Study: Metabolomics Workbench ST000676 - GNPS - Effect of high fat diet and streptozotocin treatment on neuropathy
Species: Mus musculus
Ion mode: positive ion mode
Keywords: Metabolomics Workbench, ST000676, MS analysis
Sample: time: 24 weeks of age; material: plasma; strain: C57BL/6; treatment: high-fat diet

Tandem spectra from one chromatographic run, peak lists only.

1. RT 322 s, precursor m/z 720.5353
184.073=0.168;
463.301=0.061;
500.481=0.064;
522.495=0.061;
540.504=0.199;
558.514=0.345;
616.180=1.000;
617.184=0.143;
618.186=0.358;
621.349=0.523;
660.145=0.094;
674.226=0.086;
674.265=0.060;
703.548=0.258

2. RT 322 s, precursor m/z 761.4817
184.073=0.289;
219.174=0.963;
550.498=0.177;
576.268=0.096;
632.340=0.559;
664.472=0.078;
688.391=0.583;
702.560=0.136;
703.561=0.836;
723.535=0.089;
723.569=0.064;
731.518=0.090;
744.466=0.284;
761.484=1.000

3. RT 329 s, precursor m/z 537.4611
59.062=0.336;
281.067=0.127;
282.058=0.119;
282.275=0.048;
461.404=0.163;
477.368=0.021;
537.459=1.000

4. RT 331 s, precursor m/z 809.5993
184.071=0.455;
185.078=0.123;
308.293=0.148;
310.310=0.974;
385.277=0.593;
413.266=0.147;
623.521=0.113;
624.519=0.113;
711.515=0.317;
711.545=0.516;
727.517=0.249;
749.569=0.182;
774.558=0.118;
792.555=1.000

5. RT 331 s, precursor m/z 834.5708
184.071=0.018;
293.223=0.013;
311.235=0.038;
313.273=0.233;
385.272=0.046;
489.313=0.030;
561.310=0.020;
623.500=0.025;
641.518=0.107;
649.523=0.057;
776.549=0.011;
776.585=0.041;
817.540=0.019;
834.574=1.000

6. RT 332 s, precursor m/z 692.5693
184.072=0.189;
185.076=0.076;
186.078=0.069;
187.082=0.010;
301.140=0.038;
302.145=0.025;
413.264=0.091;
414.269=0.129;
632.158=0.009;
674.569=0.005;
690.371=0.014;
692.570=1.000

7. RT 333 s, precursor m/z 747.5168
184.073=0.188;
301.141=0.552;
469.366=0.351;
575.502=0.026;
689.562=1.000;
747.517=0.422

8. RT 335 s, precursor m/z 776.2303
184.073=0.149;
281.051=0.136;
297.083=0.053;
341.021=0.119;
355.069=0.291;
371.100=0.340;
429.087=0.149;
445.117=0.186;
503.106=0.124;
593.448=0.740;
717.442=0.779;
730.538=0.261;
741.201=0.094;
776.235=1.000

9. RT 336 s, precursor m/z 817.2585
179.108=0.178;
184.071=0.288;
219.171=0.384;
730.544=0.762;
744.468=0.101;
800.515=0.136;
800.545=0.198;
804.567=0.107;
805.568=0.102;
805.598=0.109;
806.547=0.160;
806.581=0.094;
807.558=0.162;
817.264=1.000

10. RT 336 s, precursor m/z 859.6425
184.072=0.026;
413.264=1.000;
469.368=0.201;
674.510=0.023;
772.535=0.029;
776.541=0.030;
777.499=0.056;
777.534=0.053;
801.584=0.071;
801.639=0.031;
842.589=0.027

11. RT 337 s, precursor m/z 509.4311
59.064=0.195;
119.029=0.103;
155.050=0.014;
165.090=0.045;
187.030=0.015;
251.158=0.013;
301.137=0.020;
367.339=0.016;
391.284=0.033;
409.343=0.052;
425.341=0.028;
451.381=0.158;
465.187=0.059;
509.430=1.000

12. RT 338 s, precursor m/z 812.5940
184.072=0.147;
601.521=0.107;
619.531=0.027;
626.522=0.025;
754.537=1.000;
804.551=0.021

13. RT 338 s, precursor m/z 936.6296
184.074=0.066;
804.538=0.039;
805.559=0.136;
876.551=0.068;
878.570=1.000;
936.619=0.640

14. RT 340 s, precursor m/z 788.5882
184.073=0.141;
730.538=1.000;
780.557=0.052

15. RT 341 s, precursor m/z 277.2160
57.070=0.032;
179.106=0.133;
235.167=1.000;
277.215=0.406

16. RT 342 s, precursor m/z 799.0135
149.024=0.093;
184.071=1.000;
185.078=0.077;
262.246=0.061;
391.278=0.204;
391.296=0.122;
616.522=0.094;
756.540=0.227;
756.560=0.052;
756.585=0.196;
780.558=0.159;
780.600=0.106;
781.567=0.053;
794.472=0.053

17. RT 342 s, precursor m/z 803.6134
184.073=0.055;
203.142=0.032;
204.146=0.022;
219.174=1.000;
220.177=0.890;
221.180=0.338;
619.470=0.029;
620.473=0.164;
730.470=0.081;
744.467=0.185;
786.533=0.499;
800.990=0.041

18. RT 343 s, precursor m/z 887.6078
103.088=0.036;
184.072=0.045;
627.534=0.197;
756.549=0.108;
756.581=0.087;
802.547=0.096;
804.559=0.210;
805.525=0.080;
817.483=0.037;
829.568=0.050;
830.577=0.044;
843.550=0.056;
876.564=0.043;
887.602=1.000

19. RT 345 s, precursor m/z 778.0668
146.981=0.072;
184.073=0.150;
573.487=0.156;
595.469=0.749;
719.461=1.000;
756.552=0.122;
757.557=0.191;
758.560=0.100;
776.051=0.046

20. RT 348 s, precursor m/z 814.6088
184.073=0.122;
631.471=0.021;
755.464=0.027;
756.556=1.000;
780.553=0.044;
781.560=0.034;
814.602=0.291

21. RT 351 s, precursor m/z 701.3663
184.071=1.000

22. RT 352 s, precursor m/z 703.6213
86.097=0.047;
104.107=0.022;
125.000=0.113;
166.062=0.026;
184.073=1.000;
184.857=0.117;
184.966=0.061;
185.065=0.140;
185.168=0.070;
264.269=0.023;
502.498=0.028;
626.492=0.027;
685.565=0.292;
701.335=0.132

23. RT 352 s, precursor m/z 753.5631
184.072=1.000;
542.474=0.030;
542.495=0.046;
543.498=0.052;
619.474=0.067;
666.478=0.160;
666.508=0.046;
667.500=0.134;
703.579=0.506;
704.576=0.463;
725.557=0.750;
726.555=0.490;
743.459=0.043;
744.468=0.031

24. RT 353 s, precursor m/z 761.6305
184.073=0.222;
703.575=1.000

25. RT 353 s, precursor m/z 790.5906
184.074=0.710;
585.481=0.038;
607.470=0.366;
649.507=0.163;
703.574=1.000;
731.467=0.374;
756.561=0.321;
757.557=0.327;
780.557=0.209;
781.554=0.198;
782.571=0.307;
783.569=0.195;
788.037=0.047

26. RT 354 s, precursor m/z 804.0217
124.999=0.022;
184.073=1.000;
185.075=0.040;
599.508=0.030;
621.484=0.162;
745.475=0.251;
782.561=0.362;
783.573=0.455;
784.577=0.187;
785.602=0.024

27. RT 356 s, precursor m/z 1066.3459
184.080=0.064;
667.495=0.065;
703.567=1.000;
703.603=0.104;
704.576=0.292;
725.546=0.364;
725.578=0.279;
726.522=0.152;
726.563=0.275;
778.548=0.140;
782.562=0.246;
804.539=0.223;
806.578=0.125;
1066.355=0.210

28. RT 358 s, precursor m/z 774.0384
184.072=0.267;
726.577=0.050;
744.555=0.144;
745.544=0.056;
745.576=0.104;
746.563=0.063;
756.535=0.112;
756.563=0.174;
757.549=0.317;
762.533=0.062;
766.520=0.095;
767.543=0.105;
768.556=0.232;
774.044=1.000

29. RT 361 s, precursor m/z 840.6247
184.073=0.122;
782.570=1.000

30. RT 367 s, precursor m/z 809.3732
125.000=0.049;
184.073=1.000;
185.076=0.465;
186.077=0.308;
187.081=0.039;
807.000=0.081

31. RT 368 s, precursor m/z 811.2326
184.073=1.000;
185.076=0.412;
186.077=0.398;
187.081=0.101

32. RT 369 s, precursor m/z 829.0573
146.981=0.052;
184.073=0.065;
513.237=0.033;
623.501=0.102;
624.504=0.049;
645.485=1.000;
646.487=0.583;
769.478=0.988;
770.479=0.745;
806.559=0.043;
807.569=0.091;
808.570=0.045;
826.907=0.024;
829.050=0.082

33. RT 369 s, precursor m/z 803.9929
184.073=0.430;
185.076=0.050;
621.486=0.076;
745.474=0.065;
782.567=0.797;
783.570=1.000;
784.577=0.275

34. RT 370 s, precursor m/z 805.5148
184.073=1.000;
621.484=0.065;
622.487=0.203;
645.486=0.041;
745.479=0.056;
746.479=0.218;
769.479=0.046;
782.569=0.320;
783.569=0.034;
784.575=0.020;
787.610=0.047;
803.046=0.023

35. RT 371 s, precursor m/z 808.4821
86.097=0.028;
124.999=0.069;
184.073=1.000;
185.075=0.495;
186.077=0.244;
806.001=0.148

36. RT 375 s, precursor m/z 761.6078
125.000=0.028;
184.073=1.000;
185.076=0.509;
186.078=0.400;
187.081=0.059;
759.151=0.065

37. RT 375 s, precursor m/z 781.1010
184.073=0.799;
185.076=0.169;
575.504=0.185;
597.490=0.668;
598.495=0.233;
721.485=0.646;
722.481=0.524;
758.564=0.629;
759.569=0.866;
760.545=0.147;
760.578=1.000;
761.577=0.542;
762.572=0.142;
762.604=0.143

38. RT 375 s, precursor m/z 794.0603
125.002=0.032;
184.073=0.574;
185.076=0.075;
621.498=0.105;
622.472=0.082;
745.470=0.134;
745.496=0.042;
746.493=0.103;
759.575=0.060;
780.533=0.041;
782.566=1.000;
783.573=0.696;
784.585=0.064;
794.054=0.162

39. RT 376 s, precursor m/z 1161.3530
184.074=0.110;
758.570=0.596;
759.574=0.123;
760.586=0.031;
780.555=0.147;
781.552=0.098;
782.568=1.000;
783.572=0.085;
804.517=0.025;
804.558=0.075;
805.553=0.081;
806.551=0.037;
1161.341=0.103

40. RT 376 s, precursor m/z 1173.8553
184.072=0.099;
758.571=0.219;
759.560=0.079;
780.531=0.084;
780.559=0.109;
781.554=0.101;
782.569=1.000;
783.572=0.623;
784.592=0.054;
804.544=0.060;
804.568=0.073;
805.557=0.164;
806.550=0.095;
1173.848=0.267

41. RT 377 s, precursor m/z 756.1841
124.997=0.029;
184.074=1.000;
185.079=0.070;
186.075=0.024;
615.510=0.022;
615.530=0.114;
754.176=0.024

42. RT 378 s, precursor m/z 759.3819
86.097=0.042;
124.999=0.098;
166.062=0.021;
184.072=1.000;
184.856=0.025;
184.961=0.055;
185.074=0.329;
496.339=0.034;
497.343=0.040;
576.507=0.024;
757.154=0.149

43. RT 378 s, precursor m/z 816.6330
184.072=0.129;
758.572=1.000;
808.584=0.079

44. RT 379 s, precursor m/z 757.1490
184.073=1.000;
185.080=0.082;
616.545=0.132

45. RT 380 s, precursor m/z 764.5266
579.536=0.396;
623.504=1.000;
764.527=0.787

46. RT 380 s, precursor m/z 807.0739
184.074=1.000;
185.076=0.071;
623.500=0.078;
624.510=0.042;
747.499=0.071;
748.499=0.046;
782.566=0.050;
783.578=0.042;
784.589=0.065;
785.588=0.038;
786.593=0.043;
787.602=0.029;
804.553=0.060;
805.557=0.052

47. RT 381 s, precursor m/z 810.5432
86.097=0.025;
125.000=0.063;
184.073=1.000;
185.076=0.518;
186.077=0.259;
808.009=0.143

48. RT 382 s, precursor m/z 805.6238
184.073=0.374;
185.076=0.013;
622.487=0.020;
746.480=0.031;
747.573=0.012;
783.571=0.009;
784.585=0.449;
785.589=0.415;
786.589=0.012;
787.610=0.011;
805.619=1.000

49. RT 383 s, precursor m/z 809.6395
86.098=0.038;
125.000=0.087;
184.073=1.000;
184.962=0.052;
185.075=0.387;
522.357=0.033;
523.358=0.047;
807.008=0.228

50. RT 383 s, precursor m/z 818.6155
184.072=0.953;
629.549=0.265;
647.499=0.145;
649.521=0.132;
747.493=0.120;
760.574=0.512;
771.490=0.165;
784.593=0.160;
785.593=0.220;
806.570=0.916;
808.584=0.466;
809.588=1.000;
810.590=0.868;
811.592=0.338

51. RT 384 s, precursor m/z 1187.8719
184.073=0.087;
623.502=0.035;
747.498=0.075;
758.565=0.063;
782.569=0.089;
783.575=0.053;
784.582=0.837;
785.586=0.411;
786.604=0.036;
806.561=1.000;
807.571=0.490;
808.578=0.286;
809.590=0.118;
1187.864=0.474

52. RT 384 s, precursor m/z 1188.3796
184.074=0.098;
747.501=0.037;
758.561=0.021;
782.582=0.036;
783.587=0.023;
784.582=1.000;
785.587=0.292;
786.585=0.092;
806.566=0.302;
807.571=0.328;
808.580=0.581;
809.584=0.084;
1188.367=0.257

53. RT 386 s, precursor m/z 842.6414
184.073=0.112;
783.497=0.022;
784.586=1.000;
842.631=0.384

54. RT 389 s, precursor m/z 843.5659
184.073=0.098;
784.583=0.105;
785.591=1.000;
843.566=0.041

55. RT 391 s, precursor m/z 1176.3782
184.073=0.064;
734.571=0.157;
757.550=0.083;
772.582=0.095;
784.587=1.000;
785.573=0.144;
796.573=0.065;
806.567=0.055;
807.563=0.054;
808.595=0.177;
809.589=0.083;
810.609=0.166;
811.608=0.061;
1176.366=0.489

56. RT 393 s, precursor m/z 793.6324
184.073=1.000;
185.076=0.166;
652.538=0.103;
734.572=0.068;
735.573=0.619;
784.587=0.076;
785.585=0.074;
791.065=0.053

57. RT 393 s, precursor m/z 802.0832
184.073=0.521;
219.176=0.098;
635.508=0.137;
759.496=0.109;
772.588=0.335;
773.575=0.237;
775.591=0.104;
784.589=1.000;
785.586=0.712;
794.556=0.303;
795.558=0.210;
796.583=0.703;
797.588=0.631;
802.073=0.639

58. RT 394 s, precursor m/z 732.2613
125.000=0.029;
184.073=1.000;
185.076=0.132;
714.600=0.037

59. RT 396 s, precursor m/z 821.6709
184.073=0.459;
185.075=0.104;
186.077=0.059;
734.565=1.000;
762.508=0.020;
810.597=0.117

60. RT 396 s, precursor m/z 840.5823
184.073=0.028;
635.542=0.010;
655.566=0.018;
657.520=0.038;
758.568=0.016;
781.509=0.187;
782.565=0.169;
783.573=0.005;
784.578=0.028;
840.590=1.000
